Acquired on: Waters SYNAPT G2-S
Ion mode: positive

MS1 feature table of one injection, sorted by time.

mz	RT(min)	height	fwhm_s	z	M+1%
466.228	6.70	3.1e2	5	-	-
715.034	6.70	3.1e2	6	-	-
715.201	6.70	2.7e2	5	-	-
189.962	6.70	2.3e2	67	-	-
121.967	6.70	2.1e2	27	-	-
339.141	6.70	1.7e2	4	-	-
627.356	6.71	1.9e3	5	-	-
417.238	6.71	1.9e3	5	2	52
425.752	6.71	1.7e3	5	2	51
436.216	6.71	1.6e3	4	2	49
622.400	6.71	1.3e3	5	1	33
406.248	6.71	1.3e3	5	2	40
849.446	6.71	1.1e3	5	-	-
340.259	6.71	1.0e3	5	-	-
325.172	6.71	9.8e2	5	-	-
145.035	6.71	9.3e2	36	-	-
643.329	6.71	8.7e2	5	-	-
425.223	6.71	8.5e2	5	-	-
414.761	6.71	8.0e2	4	-	-
828.515	6.71	6.5e2	5	-	-
605.374	6.71	4.6e2	4	-	-
589.311	6.71	4.5e2	4	-	-
423.274	6.71	3.8e2	4	-	-
512.196	6.71	3.7e2	14	-	-
856.545	6.71	3.6e2	7	-	-
243.151	6.71	3.2e2	13	-	-
700.617	6.71	1.8e2	6	-	-
193.131	6.71	1.7e2	12	-	-
208.944	6.73	1.8e3	77	-	-
833.469	6.73	1.2e3	5	1	56
480.253	6.73	6.3e2	4	-	-
611.322	6.73	5.3e2	6	-	-
477.776	6.73	5.0e2	5	-	-
265.165	6.73	2.4e2	9	-	-
438.244	6.73	2.4e2	6	-	-
589.344	6.73	2.2e2	4	-	-
458.229	6.75	1.6e3	5	-	-
428.260	6.75	1.3e3	5	-	-
877.495	6.75	1.2e3	5	-	-
447.235	6.75	8.6e2	5	-	-
